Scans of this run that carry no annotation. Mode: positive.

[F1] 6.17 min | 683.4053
- 155.096 -> I=44
- 188.088 -> I=47
- 192.092 -> I=43
- 210.093 -> I=38
- 259.128 -> I=41
- 301.142 -> I=100
- 336.654 -> I=37
- 355.186 -> I=50
- 359.215 -> I=58
- 371.157 -> I=59
- 401.234 -> I=54
- 403.246 -> I=51
- 405.262 -> I=84
- 406.272 -> I=46

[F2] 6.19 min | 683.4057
- 217.054 -> I=29
- 291.150 -> I=35
- 301.143 -> I=30
- 302.144 -> I=34
- 333.200 -> I=49
- 359.213 -> I=31
- 377.227 -> I=100
- 378.238 -> I=42
- 387.252 -> I=41
- 401.237 -> I=40
- 403.237 -> I=95
- 404.246 -> I=36
- 405.261 -> I=63
- 406.262 -> I=38

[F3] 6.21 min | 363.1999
- 155.085 -> I=54
- 157.106 -> I=69
- 161.132 -> I=53
- 163.073 -> I=56
- 175.144 -> I=62
- 185.136 -> I=53
- 201.125 -> I=51
- 213.124 -> I=52
- 299.201 -> I=90
- 301.142 -> I=52
- 301.221 -> I=100
- 302.145 -> I=72
- 315.197 -> I=51
- 345.245 -> I=66

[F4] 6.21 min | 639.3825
- 206.129 -> I=16
- 207.100 -> I=4
- 223.127 -> I=4
- 235.130 -> I=6
- 247.130 -> I=20
- 287.162 -> I=15
- 303.156 -> I=4
- 315.196 -> I=9
- 331.187 -> I=5
- 333.204 -> I=100
- 334.207 -> I=13
- 361.235 -> I=5
- 363.211 -> I=11
- 364.219 -> I=3

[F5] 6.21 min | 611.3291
- 206.128 -> I=15
- 207.099 -> I=4
- 223.129 -> I=4
- 235.128 -> I=9
- 247.131 -> I=33
- 248.132 -> I=4
- 287.161 -> I=24
- 288.165 -> I=7
- 301.141 -> I=72
- 302.144 -> I=14
- 315.192 -> I=15
- 333.204 -> I=100
- 334.207 -> I=25
- 335.212 -> I=4

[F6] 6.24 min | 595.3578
- 161.063 -> I=22
- 232.014 -> I=19
- 259.096 -> I=18
- 275.192 -> I=18
- 285.182 -> I=21
- 315.194 -> I=100
- 316.196 -> I=22
- 319.225 -> I=33
- 327.021 -> I=18
- 333.199 -> I=25
- 375.203 -> I=18
- 387.186 -> I=21
- 421.278 -> I=18
- 592.381 -> I=28

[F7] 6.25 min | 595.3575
- 243.135 -> I=21
- 275.206 -> I=22
- 297.094 -> I=21
- 301.152 -> I=27
- 315.193 -> I=100
- 316.196 -> I=27
- 321.188 -> I=28
- 333.210 -> I=35
- 375.315 -> I=22
- 398.118 -> I=22
- 408.219 -> I=25
- 433.282 -> I=21
- 484.252 -> I=22
- 509.272 -> I=30

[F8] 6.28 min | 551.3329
- 128.060 -> I=68
- 188.091 -> I=75
- 218.074 -> I=58
- 231.124 -> I=70
- 247.128 -> I=56
- 289.091 -> I=62
- 298.286 -> I=62
- 315.199 -> I=100
- 362.071 -> I=57
- 381.152 -> I=57
- 462.273 -> I=73
- 465.248 -> I=92
- 532.306 -> I=58
- 549.330 -> I=100

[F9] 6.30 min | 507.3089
- 133.065 -> I=91
- 229.104 -> I=86
- 233.086 -> I=86
- 259.112 -> I=91
- 261.111 -> I=84
- 262.103 -> I=88
- 262.158 -> I=97
- 271.150 -> I=84
- 276.160 -> I=97
- 312.200 -> I=95
- 365.213 -> I=100
- 367.121 -> I=84
- 385.238 -> I=84
- 415.185 -> I=86

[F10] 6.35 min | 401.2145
- 133.060 -> I=16
- 218.129 -> I=15
- 232.106 -> I=20
- 249.108 -> I=29
- 343.186 -> I=34
- 355.183 -> I=18
- 368.194 -> I=18
- 369.205 -> I=100
- 370.212 -> I=37
- 371.216 -> I=21
- 383.222 -> I=93
- 384.223 -> I=31
- 385.236 -> I=14
- 399.247 -> I=15

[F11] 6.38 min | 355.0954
- 128.062 -> I=34
- 152.063 -> I=80
- 157.098 -> I=47
- 165.069 -> I=100
- 166.072 -> I=70
- 212.119 -> I=36
- 231.154 -> I=36
- 242.112 -> I=43
- 243.053 -> I=34
- 247.052 -> I=39
- 265.192 -> I=38
- 266.064 -> I=34
- 336.248 -> I=42
- 353.250 -> I=35

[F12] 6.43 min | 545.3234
- 161.056 -> I=57
- 177.089 -> I=90
- 271.159 -> I=60
- 286.140 -> I=55
- 311.196 -> I=98
- 313.212 -> I=100
- 314.221 -> I=73
- 329.207 -> I=52
- 345.202 -> I=57
- 429.261 -> I=63
- 439.275 -> I=70
- 493.324 -> I=51
- 508.008 -> I=49
- 511.336 -> I=53

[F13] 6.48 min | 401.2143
- 187.073 -> I=30
- 251.160 -> I=19
- 273.111 -> I=21
- 275.126 -> I=21
- 301.141 -> I=100
- 302.145 -> I=16
- 303.156 -> I=21
- 314.184 -> I=21
- 371.219 -> I=18
- 383.220 -> I=95
- 384.220 -> I=17
- 385.234 -> I=15
- 386.241 -> I=20
- 399.212 -> I=15

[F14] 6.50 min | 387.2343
- 133.102 -> I=33
- 144.057 -> I=35
- 191.045 -> I=33
- 197.094 -> I=34
- 225.113 -> I=35
- 233.110 -> I=37
- 319.224 -> I=68
- 325.210 -> I=73
- 343.233 -> I=33
- 347.233 -> I=54
- 357.173 -> I=31
- 368.235 -> I=39
- 371.261 -> I=42
- 385.238 -> I=100

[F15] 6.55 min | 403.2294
- 179.101 -> I=15
- 218.091 -> I=24
- 243.172 -> I=16
- 248.137 -> I=17
- 273.108 -> I=44
- 313.142 -> I=15
- 315.157 -> I=22
- 316.200 -> I=15
- 357.203 -> I=100
- 358.209 -> I=25
- 369.239 -> I=15
- 385.234 -> I=55
- 386.239 -> I=17
- 401.229 -> I=54

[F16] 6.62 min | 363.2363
- 109.068 -> I=4
- 123.080 -> I=4
- 133.102 -> I=5
- 143.074 -> I=4
- 149.134 -> I=6
- 163.146 -> I=4
- 247.128 -> I=5
- 265.143 -> I=4
- 286.307 -> I=5
- 297.189 -> I=5
- 317.203 -> I=6
- 343.224 -> I=5
- 361.172 -> I=4
- 361.234 -> I=100

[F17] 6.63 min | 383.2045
- 133.104 -> I=28
- 176.077 -> I=29
- 213.103 -> I=33
- 256.153 -> I=45
- 294.236 -> I=27
- 296.161 -> I=30
- 297.194 -> I=33
- 300.165 -> I=28
- 323.206 -> I=27
- 338.196 -> I=26
- 339.241 -> I=100
- 366.160 -> I=27
- 381.223 -> I=27
- 381.293 -> I=92

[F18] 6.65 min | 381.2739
- 131.086 -> I=42
- 136.110 -> I=66
- 198.106 -> I=33
- 213.102 -> I=100
- 214.105 -> I=39
- 255.150 -> I=60
- 291.182 -> I=25
- 297.193 -> I=48
- 301.140 -> I=33
- 339.243 -> I=56
- 340.241 -> I=78
- 343.225 -> I=39
- 347.250 -> I=61
- 379.242 -> I=42

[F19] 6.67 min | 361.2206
- 163.116 -> I=5
- 231.135 -> I=15
- 272.174 -> I=14
- 273.186 -> I=5
- 275.172 -> I=5
- 286.313 -> I=9
- 301.139 -> I=12
- 313.178 -> I=10
- 315.196 -> I=5
- 319.219 -> I=6
- 321.184 -> I=6
- 341.200 -> I=6
- 347.254 -> I=6
- 359.218 -> I=100

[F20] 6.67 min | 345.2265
- 101.013 -> I=20
- 149.095 -> I=18
- 155.106 -> I=25
- 166.129 -> I=18
- 167.084 -> I=21
- 217.196 -> I=22
- 218.132 -> I=22
- 233.119 -> I=21
- 265.221 -> I=23
- 270.318 -> I=21
- 271.147 -> I=20
- 279.193 -> I=18
- 314.189 -> I=20
- 343.224 -> I=100

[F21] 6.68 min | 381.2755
- 94.064 -> I=28
- 136.113 -> I=24
- 191.105 -> I=37
- 213.101 -> I=87
- 214.104 -> I=23
- 255.150 -> I=100
- 291.156 -> I=56
- 292.163 -> I=24
- 297.196 -> I=43
- 298.198 -> I=56
- 317.213 -> I=20
- 339.243 -> I=57
- 341.249 -> I=20
- 379.247 -> I=58

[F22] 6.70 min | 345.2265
- 98.098 -> I=17
- 163.075 -> I=20
- 181.101 -> I=15
- 235.132 -> I=17
- 260.186 -> I=21
- 286.329 -> I=18
- 286.995 -> I=17
- 301.176 -> I=37
- 301.222 -> I=18
- 314.186 -> I=15
- 326.218 -> I=15
- 327.229 -> I=23
- 343.224 -> I=100
- 343.304 -> I=19

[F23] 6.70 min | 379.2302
- 123.041 -> I=16
- 149.088 -> I=16
- 191.101 -> I=49
- 213.105 -> I=47
- 221.141 -> I=16
- 223.132 -> I=29
- 255.153 -> I=55
- 273.153 -> I=19
- 291.036 -> I=17
- 291.156 -> I=100
- 297.196 -> I=21
- 339.250 -> I=30
- 340.242 -> I=21
- 345.189 -> I=17

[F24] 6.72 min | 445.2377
- 247.130 -> I=40
- 259.128 -> I=34
- 285.142 -> I=37
- 287.161 -> I=50
- 345.169 -> I=100
- 346.169 -> I=30
- 385.238 -> I=35
- 387.240 -> I=30
- 401.227 -> I=82
- 402.232 -> I=39
- 403.268 -> I=33
- 413.267 -> I=32
- 427.245 -> I=48
- 430.261 -> I=34

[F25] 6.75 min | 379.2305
- 191.102 -> I=19
- 194.126 -> I=13
- 209.117 -> I=15
- 223.128 -> I=14
- 249.146 -> I=28
- 265.146 -> I=14
- 291.158 -> I=100
- 292.163 -> I=20
- 293.157 -> I=13
- 301.142 -> I=12
- 317.205 -> I=13
- 359.219 -> I=13
- 361.235 -> I=17
- 362.240 -> I=11

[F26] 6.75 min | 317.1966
- 97.103 -> I=26
- 119.085 -> I=24
- 149.131 -> I=24
- 169.073 -> I=24
- 173.111 -> I=25
- 177.090 -> I=24
- 177.127 -> I=24
- 181.101 -> I=38
- 237.161 -> I=33
- 247.170 -> I=28
- 255.173 -> I=32
- 315.158 -> I=43
- 315.191 -> I=61
- 315.227 -> I=100

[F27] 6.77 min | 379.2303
- 122.104 -> I=24
- 191.106 -> I=99
- 194.123 -> I=30
- 209.113 -> I=64
- 224.137 -> I=24
- 249.145 -> I=23
- 249.188 -> I=28
- 255.148 -> I=23
- 279.159 -> I=21
- 280.160 -> I=26
- 291.158 -> I=100
- 292.159 -> I=34
- 361.238 -> I=22
- 377.233 -> I=20

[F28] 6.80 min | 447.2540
- 243.133 -> I=13
- 247.135 -> I=17
- 327.195 -> I=14
- 333.202 -> I=100
- 347.176 -> I=13
- 359.177 -> I=13
- 385.236 -> I=16
- 401.239 -> I=25
- 413.229 -> I=47
- 415.241 -> I=14
- 428.243 -> I=14
- 429.259 -> I=29
- 430.272 -> I=20
- 445.251 -> I=63

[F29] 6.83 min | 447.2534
- 175.071 -> I=57
- 277.143 -> I=28
- 306.195 -> I=44
- 309.202 -> I=46
- 333.206 -> I=100
- 334.210 -> I=23
- 343.180 -> I=31
- 395.766 -> I=25
- 401.222 -> I=39
- 413.225 -> I=25
- 427.250 -> I=26
- 429.255 -> I=89
- 431.232 -> I=24
- 445.259 -> I=91

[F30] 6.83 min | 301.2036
- 111.116 -> I=100
- 119.083 -> I=9
- 133.098 -> I=10
- 145.101 -> I=15
- 157.100 -> I=9
- 159.118 -> I=15
- 185.096 -> I=8
- 199.169 -> I=53
- 213.163 -> I=8
- 227.178 -> I=8
- 237.162 -> I=12
- 238.175 -> I=8
- 239.183 -> I=10
- 255.177 -> I=12

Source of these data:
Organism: Cyanobacteria
Acquired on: maXis
Preparation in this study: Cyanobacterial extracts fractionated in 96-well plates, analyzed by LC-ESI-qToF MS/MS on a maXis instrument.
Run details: method: LC-ESI-qToF MS/MS, maXis
Dataset: Cyanobacteria
